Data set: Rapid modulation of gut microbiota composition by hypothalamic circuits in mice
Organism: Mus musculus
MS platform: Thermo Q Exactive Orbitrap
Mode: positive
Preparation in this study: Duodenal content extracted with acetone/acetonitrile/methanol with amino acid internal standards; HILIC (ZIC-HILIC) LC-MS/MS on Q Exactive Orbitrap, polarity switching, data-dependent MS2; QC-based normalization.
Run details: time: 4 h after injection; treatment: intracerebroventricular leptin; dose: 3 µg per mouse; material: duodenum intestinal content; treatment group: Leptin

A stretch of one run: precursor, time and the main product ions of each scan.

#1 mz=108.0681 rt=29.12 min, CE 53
#Mass,norm. int.
54.3230,7095
56.3428,6876
59.2262,7393
59.7026,9343
61.4207,9124
61.4246,8370
72.2338,10000
75.1279,8992

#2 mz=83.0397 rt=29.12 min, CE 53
#Mass,norm. int.
50.1331,8149
52.0155,9429
52.7840,8486
56.4790,10000
59.4980,9663
61.9031,7891
63.8233,7944
65.6048,8882
69.1077,9453
72.9922,9653

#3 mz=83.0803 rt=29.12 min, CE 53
#Mass,norm. int.
57.0521,9951
58.5150,10000

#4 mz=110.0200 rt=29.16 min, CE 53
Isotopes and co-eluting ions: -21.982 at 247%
#Mass,norm. int.
52.9120,5623
68.9143,6740
69.0451,10000
92.0020,9969
97.0330,6844

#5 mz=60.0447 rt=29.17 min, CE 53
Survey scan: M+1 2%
#Mass,norm. int.
54.6840,9478
58.2691,10000

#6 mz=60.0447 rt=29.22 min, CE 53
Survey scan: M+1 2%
#Mass,norm. int.
60.0447,5327
60.0811,10000

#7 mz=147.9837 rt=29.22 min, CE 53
#Mass,norm. int.
80.0139,8838
92.0048,10000
93.0855,8071
93.9079,8818

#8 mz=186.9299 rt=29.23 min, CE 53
#Mass,norm. int.
62.9293,5747
70.0652,7139
92.0022,10000
148.9793,5864

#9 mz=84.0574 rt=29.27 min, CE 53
#Mass,norm. int.
53.0026,10000
56.0499,9661

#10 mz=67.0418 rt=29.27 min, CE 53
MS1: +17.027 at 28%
#Mass,norm. int.
66.0341,7441
66.3145,1256
67.0293,10000
67.0417,1263

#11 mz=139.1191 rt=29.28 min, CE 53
#Mass,norm. int.
50.1438,3240
51.1799,2925
51.5585,3176
65.8592,3772
70.6508,3535
79.3464,3599
79.6961,3352
84.6194,3796
92.1104,10000
107.6051,4463
111.7700,4155
121.0402,6099

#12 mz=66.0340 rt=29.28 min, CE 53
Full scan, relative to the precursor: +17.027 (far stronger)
#Mass,norm. int.
55.2648,324
60.2710,361
66.0341,10000
